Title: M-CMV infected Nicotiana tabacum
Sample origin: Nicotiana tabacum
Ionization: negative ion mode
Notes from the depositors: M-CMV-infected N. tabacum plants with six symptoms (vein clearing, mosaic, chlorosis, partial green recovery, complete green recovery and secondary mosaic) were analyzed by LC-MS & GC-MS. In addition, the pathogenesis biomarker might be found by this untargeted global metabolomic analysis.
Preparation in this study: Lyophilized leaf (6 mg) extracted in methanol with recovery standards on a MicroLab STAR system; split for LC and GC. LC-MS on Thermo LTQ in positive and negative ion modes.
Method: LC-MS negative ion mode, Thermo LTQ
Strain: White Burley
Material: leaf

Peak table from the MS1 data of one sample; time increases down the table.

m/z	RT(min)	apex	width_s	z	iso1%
191.0	0.56	8.8e4	2	1	7
173.0	0.56	3.2e4	2	1	7
266.9	0.58	2.2e4	4	-	-
132.9	0.59	1.4e6	3	1	4
357.0	0.59	1.3e4	3	-	-
274.0	0.59	1.1e4	3	-	-
203.0	0.59	6.0e3	3	-	-
194.9	0.59	2.0e5	3	1	2
230.9	0.59	5.5e4	2	-	-
144.9	0.59	5.4e4	2	-	-
117.1	0.59	5.2e4	3	-	-
275.0	0.59	4.8e4	3	1	10
103.0	0.59	4.4e4	3	-	-
115.1	0.59	3.8e4	3	1	8
259.0	0.59	1.8e4	3	-	-
132.0	0.61	2.0e5	2	-	-
146.0	0.61	1.7e5	2	-	-
229.9	0.61	3.3e4	1	-	-
333.1	0.61	2.4e4	1	-	-
243.9	0.61	2.2e4	2	-	-
430.9	0.61	7.6e3	3	-	-
293.0	0.61	7.4e3	3	-	-
241.0	0.61	5.7e3	3	-	-
135.0	0.62	2.1e5	2	-	-
191.0	0.62	1.9e5	2	1	8
209.0	0.62	6.1e4	2	-	-
175.0	0.62	2.6e4	2	1	9
105.1	0.62	2.3e4	2	-	-
272.9	0.62	1.1e4	3	-	-
307.0	0.62	1.0e4	2	-	-
288.9	0.62	9.5e3	2	1	29
233.0	0.62	9.5e3	2	-	-
277.1	0.62	9.4e3	2	-	-
279.0	0.62	8.8e3	3	1	27
181.9	0.62	8.1e3	2	-	-
269.0	0.62	6.9e3	2	-	-
308.1	0.62	6.6e3	2	-	-
401.0	0.62	6.0e3	1	-	-
335.0	0.62	5.8e3	3	-	-
343.0	0.62	4.9e3	2	-	-
97.0	0.62	3.5e5	4	1	4
81.0	0.62	4.4e4	2	-	-
198.0	0.62	1.8e4	2	1	18
254.1	0.62	1.7e4	2	-	-
226.8	0.62	1.2e4	2	1	27
83.1	0.62	1.0e4	2	-	-
170.9	0.62	9.6e3	2	-	-
201.0	0.62	6.5e3	2	-	-
168.0	0.62	6.3e3	2	-	-
220.0	0.62	6.1e3	2	-	-
327.0	0.62	5.9e3	2	-	-
253.0	0.62	5.0e3	2	-	-
124.9	0.63	2.1e5	2	1	3
210.0	0.63	4.3e4	2	1	23
167.0	0.63	1.5e4	2	-	-
136.9	0.63	8.6e3	2	-	-
110.9	0.63	7.6e3	1	-	-
109.0	0.63	6.7e3	2	-	-
205.1	0.63	6.0e3	3	-	-
169.0	0.63	5.0e3	1	-	-
135.9	0.64	3.8e4	2	-	-
263.0	0.64	2.1e4	3	-	-
137.9	0.64	1.7e4	2	1	11
236.9	0.64	1.3e4	2	-	-
194.1	0.64	1.1e4	3	-	-
236.0	0.64	9.9e3	2	-	-
238.9	0.64	8.0e3	2	-	-
226.0	0.64	7.0e3	3	-	-
130.1	0.64	6.1e3	3	-	-
238.0	0.64	5.0e3	2	-	-
437.8	0.64	4.8e3	2	-	-
162.9	0.65	2.5e5	2	1	4
131.0	0.65	6.3e4	3	-	-
263.9	0.65	4.3e4	2	1	15
147.0	0.65	1.7e4	6	-	-
464.8	0.65	8.0e3	3	-	-
337.9	0.65	6.8e3	2	-	-
871.6	0.65	5.0e3	3	-	-
124.0	0.65	2.6e5	4	-	-
162.0	0.65	8.7e4	2	-	-
364.8	0.65	2.0e4	2	-	-
261.9	0.65	1.8e4	2	-	-
465.8	0.65	1.7e4	2	1	22
363.8	0.65	1.4e4	2	-	-
108.0	0.65	1.3e4	3	-	-
566.7	0.65	1.2e4	2	1	24
446.9	0.65	6.2e3	3	-	-
770.7	0.65	5.4e3	2	-	-
467.8	0.65	5.3e3	2	-	-
569.1	0.65	5.1e3	3	-	-
246.1	0.66	4.2e4	2	1	18
208.0	0.66	4.0e4	2	-	-
245.1	0.66	2.9e4	2	-	-
346.9	0.66	1.1e4	3	-	-
219.0	0.66	6.9e3	3	-	-
284.2	0.66	6.7e3	4	-	-
447.9	0.66	6.0e3	1	-	-
548.9	0.66	5.8e3	2	-	-
362.1	0.66	5.2e3	3	-	-
145.0	0.67	3.0e5	2	-	-
249.1	0.67	1.7e5	2	1	10
248.2	0.67	2.7e4	3	-	-
315.2	0.67	1.3e4	2	-	-
512.8	0.67	1.2e4	3	1	23
291.1	0.67	9.9e3	2	-	-
287.0	0.67	7.4e3	2	-	-
499.1	0.67	6.2e3	2	-	-
268.1	0.67	5.9e3	4	-	-
551.0	0.67	4.7e3	2	1	53
332.1	0.68	1.6e5	2	1	14
191.1	0.68	4.4e4	2	1	12
331.4	0.68	4.3e4	2	-	-
329.2	0.68	3.3e4	2	1	34
318.1	0.68	2.5e4	2	1	19
370.0	0.68	2.4e4	2	1	30
305.1	0.68	1.8e4	2	1	18
149.1	0.68	1.7e4	5	1	15
513.1	0.68	1.0e4	3	1	26
554.0	0.68	8.2e3	2	1	38
183.2	0.68	8.1e3	3	-	-
230.1	0.68	6.5e3	3	-	-
317.1	0.68	5.4e3	3	-	-
229.1	0.68	5.3e3	5	-	-
243.1	0.68	5.1e3	5	-	-
557.1	0.68	5.0e3	2	-	-
405.0	0.68	4.8e3	3	-	-
595.0	0.68	4.7e3	3	1	43
186.1	0.68	4.0e5	2	1	7
185.2	0.68	1.4e5	3	-	-
97.0	0.68	8.3e4	6	-	-
222.2	0.68	6.5e4	2	-	-
232.1	0.68	6.2e4	2	1	13
373.1	0.68	6.1e4	2	1	37
118.1	0.68	4.7e4	3	-	-
184.3	0.68	4.2e4	2	-	-
325.1	0.68	3.7e4	3	1	15
102.1	0.68	3.6e4	2	-	-
366.1	0.68	3.4e4	2	-	-
99.0	0.68	2.9e4	5	-	-
372.2	0.68	2.6e4	2	-	-
224.1	0.68	2.4e4	2	-	-
215.1	0.68	2.3e4	3	1	12
89.1	0.68	2.3e4	6	-	-
133.1	0.68	2.1e4	6	-	-
105.1	0.68	1.8e4	3	-	-
167.1	0.68	1.6e4	3	-	-
88.1	0.68	1.5e4	5	-	-
411.1	0.68	1.3e4	3	1	16
286.0	0.68	1.1e4	3	-	-
217.1	0.68	1.0e4	3	-	-
221.2	0.68	1.0e4	3	-	-
104.1	0.68	9.5e3	3	-	-
363.0	0.68	9.3e3	4	-	-
129.1	0.68	9.1e3	8	-	-
117.1	0.68	9.0e3	6	-	-
166.2	0.68	8.4e3	3	-	-
168.2	0.68	7.4e3	3	-	-
357.3	0.68	7.1e3	1	1	27
83.0	0.68	7.0e3	2	-	-
381.2	0.68	6.7e3	2	1	32
410.0	0.68	6.3e3	3	-	-
298.2	0.68	6.2e3	2	-	-
354.2	0.68	6.0e3	2	-	-
487.3	0.68	6.0e3	2	1	40
353.1	0.68	5.2e3	5	-	-
475.3	0.68	5.0e3	3	-	-
516.0	0.68	4.9e3	3	-	-
179.1	0.69	2.9e5	2	1	6
173.2	0.69	3.7e4	2	1	17
225.1	0.69	2.0e4	3	-	-
367.1	0.69	1.7e4	2	1	29
119.1	0.69	1.4e4	11	-	-
341.2	0.69	1.3e4	3	1	19
157.1	0.69	9.7e3	4	-	-
360.2	0.69	9.4e3	2	1	37
404.0	0.69	7.5e3	3	-	-
285.1	0.69	6.7e3	6	-	-
311.1	0.69	6.5e3	3	-	-
398.0	0.69	5.4e3	2	-	-
148.2	0.69	5.2e3	4	-	-
242.1	0.70	4.8e4	4	-	-
143.1	0.70	7.7e3	4	-	-
359.0	0.70	7.6e3	3	-	-
151.1	0.70	5.6e3	4	-	-
87.0	0.70	2.4e4	3	-	-
278.9	0.70	1.2e4	3	-	-
128.1	0.71	2.0e4	2	-	-
364.1	0.71	6.6e3	3	-	-
154.1	0.72	2.7e4	2	1	13
103.1	0.72	7.3e3	7	-	-
135.0	0.73	9.8e4	3	1	6
91.0	0.73	9.0e4	3	1	8
121.1	0.73	6.4e3	42	-	-
298.9	0.73	5.2e3	5	1	33
153.0	0.73	4.7e3	3	-	-
160.9	0.74	7.8e4	9	-	-
260.8	0.74	1.5e4	8	-	-
355.1	0.74	7.3e3	3	-	-
201.0	0.74	5.7e3	9	-	-
114.1	0.74	1.1e4	2	-	-
